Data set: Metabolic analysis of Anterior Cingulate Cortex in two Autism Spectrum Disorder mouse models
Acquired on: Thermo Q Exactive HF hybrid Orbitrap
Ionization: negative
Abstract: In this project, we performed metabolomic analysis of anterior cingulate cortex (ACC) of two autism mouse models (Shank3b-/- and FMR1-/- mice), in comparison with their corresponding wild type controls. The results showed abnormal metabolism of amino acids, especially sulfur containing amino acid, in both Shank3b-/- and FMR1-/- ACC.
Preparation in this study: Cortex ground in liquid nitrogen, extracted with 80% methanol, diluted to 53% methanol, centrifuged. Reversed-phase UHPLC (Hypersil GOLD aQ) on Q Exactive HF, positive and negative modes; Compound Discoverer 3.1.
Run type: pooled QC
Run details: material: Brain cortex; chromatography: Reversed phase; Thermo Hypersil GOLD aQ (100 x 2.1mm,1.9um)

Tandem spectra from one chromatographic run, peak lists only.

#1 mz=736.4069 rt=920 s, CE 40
```text
78.959:95
152.831:21
152.996:81
199.994:28
283.266:100
302.278:52
304.846:27
405.971:25
471.370:27
617.344:54
649.369:34
```

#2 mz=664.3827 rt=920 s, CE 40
```text
59.014:100
78.959:34
115.921:28
141.017:84
149.116:21
152.997:23
161.068:20
437.267:20
650.148:21
```

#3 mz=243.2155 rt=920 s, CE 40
```text
72.995:3
141.929:10
142.925:20
227.184:12
243.215:100
```

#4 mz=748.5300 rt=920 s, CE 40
```text
56.890:11
73.067:12
78.959:27
82.925:12
152.996:21
172.935:13
282.253:18
287.939:13
302.283:56
303.233:100
748.524:55
```

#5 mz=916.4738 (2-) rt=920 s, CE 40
```text
152.996:8
283.266:14
290.089:28
302.303:12
829.476:9
842.542:6
916.475:100
1419.576:5
1542.846:13
1543.837:11
```

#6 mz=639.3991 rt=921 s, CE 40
```text
363.149:33
379.146:5
395.176:100
403.311:3
639.396:31
```

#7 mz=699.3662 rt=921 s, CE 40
```text
68.905:15
78.959:22
302.282:36
394.881:15
395.175:30
423.112:21
455.139:30
639.405:24
699.365:100
```

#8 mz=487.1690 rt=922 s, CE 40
```text
100.020:12
158.074:13
242.946:13
287.959:12
302.273:23
302.311:21
327.912:13
423.113:17
455.141:15
469.148:15
487.169:100
```

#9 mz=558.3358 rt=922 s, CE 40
```text
63.888:39
195.245:40
244.230:46
270.725:42
283.265:100
502.060:50
508.343:73
```

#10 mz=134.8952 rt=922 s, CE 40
```text
55.052:1
70.956:1
70.961:1
71.040:1
99.926:4
117.920:1
120.978:2
134.895:100
```

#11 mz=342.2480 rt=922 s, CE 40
```text
55.007:79
65.886:87
82.068:88
134.901:93
140.154:76
177.905:100
```

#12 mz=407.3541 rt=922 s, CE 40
```text
214.812:2
302.303:3
407.354:100
```

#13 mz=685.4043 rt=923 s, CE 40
```text
210.957:7
302.284:6
334.054:3
363.150:39
365.130:5
381.160:100
419.452:4
423.116:8
441.124:8
470.459:3
539.569:4
625.382:57
```

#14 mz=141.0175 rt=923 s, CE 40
```text
59.014:100
```

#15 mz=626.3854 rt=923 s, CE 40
```text
59.014:12
210.955:8
211.955:3
363.150:19
364.150:36
365.127:6
366.129:9
381.161:67
382.162:100
382.248:4
565.541:9
566.540:8
626.384:36
```

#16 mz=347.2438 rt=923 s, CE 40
```text
53.059:42
59.014:74
63.962:57
76.030:45
92.100:43
92.109:44
94.971:47
98.093:47
104.932:47
273.782:58
302.308:100
```

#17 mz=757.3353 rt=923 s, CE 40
```text
65.080:9
115.921:100
130.944:35
142.130:10
224.196:9
282.925:9
302.278:23
453.203:10
491.001:9
620.244:10
727.962:10
```

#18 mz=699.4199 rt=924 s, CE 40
```text
78.959:32
101.117:26
163.913:27
290.934:31
302.277:100
363.147:33
395.174:98
408.416:27
437.132:33
455.138:55
465.437:28
639.394:60
```

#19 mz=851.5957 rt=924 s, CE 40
```text
74.001:12
81.901:12
198.094:12
362.986:13
363.150:34
437.167:16
607.372:100
682.180:14
851.589:53
```

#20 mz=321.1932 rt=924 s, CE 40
```text
76.970:45
94.981:9
134.995:4
150.989:9
153.980:3
287.151:6
303.182:41
305.162:6
321.193:100
```

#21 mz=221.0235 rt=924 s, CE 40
```text
56.011:3
87.006:4
89.002:10
101.135:3
110.128:3
114.980:3
165.043:3
177.018:4
221.024:100
```

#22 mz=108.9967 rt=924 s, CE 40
```text
60.975:4
76.970:100
90.986:6
94.981:22
101.133:3
108.997:33
```

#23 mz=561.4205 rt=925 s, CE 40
```text
56.702:10
59.057:10
61.748:11
74.780:9
78.272:10
96.710:10
296.343:10
561.422:100
```

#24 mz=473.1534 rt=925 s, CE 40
```text
70.893:8
205.855:8
221.801:7
228.930:19
230.891:7
247.137:8
284.940:10
302.290:14
348.239:7
423.115:11
473.153:100
```

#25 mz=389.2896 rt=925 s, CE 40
```text
65.028:29
101.883:34
102.946:35
105.017:94
145.030:70
283.265:46
302.305:100
```

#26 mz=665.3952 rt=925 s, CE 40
```text
69.533:46
100.317:51
302.280:100
302.315:68
665.387:74
```

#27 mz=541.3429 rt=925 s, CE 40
```text
58.906:9
96.961:57
111.074:8
302.273:16
302.313:19
541.345:100
```

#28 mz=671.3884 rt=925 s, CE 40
```text
172.837:22
201.920:20
302.289:100
374.658:21
381.160:88
505.775:23
625.378:35
```

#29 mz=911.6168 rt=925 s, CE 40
```text
75.040:33
184.880:34
243.156:35
302.297:100
607.371:63
627.386:52
851.591:47
```

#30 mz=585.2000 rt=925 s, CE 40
```text
96.960:26
99.926:45
200.860:100
202.968:12
302.289:12
380.219:15
```

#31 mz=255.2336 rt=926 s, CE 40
```text
255.168:1
255.234:100
255.284:1
```

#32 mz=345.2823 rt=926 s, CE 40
```text
68.602:56
72.360:54
302.287:100
345.281:93
```

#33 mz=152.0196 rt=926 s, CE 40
```text
132.013:100
133.010:38
152.020:18
```

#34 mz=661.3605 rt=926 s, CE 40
```text
176.936:23
204.835:24
302.290:100
423.980:27
566.281:30
```

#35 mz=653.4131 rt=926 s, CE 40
```text
302.282:49
302.318:24
315.814:17
409.191:100
653.414:35
```

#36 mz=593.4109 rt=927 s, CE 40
```text
53.280:77
54.898:79
67.822:100
92.861:86
112.887:84
129.240:77
```

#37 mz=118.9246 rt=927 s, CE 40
```text
57.016:2
57.997:1
65.006:2
101.924:5
118.925:100
```

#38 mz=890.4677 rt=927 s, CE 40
```text
62.953:19
78.959:100
95.095:19
115.921:42
128.912:17
179.892:22
283.265:34
302.297:69
377.787:22
388.080:20
408.059:21
654.478:21
713.600:22
765.906:19
890.466:29
```

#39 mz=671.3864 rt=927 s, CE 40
```text
131.901:22
283.264:20
302.288:34
363.151:27
381.159:100
```

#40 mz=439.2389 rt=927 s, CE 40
```text
76.917:52
83.051:52
88.978:64
273.264:59
281.263:57
302.271:100
302.305:85
318.191:55
428.938:62
```
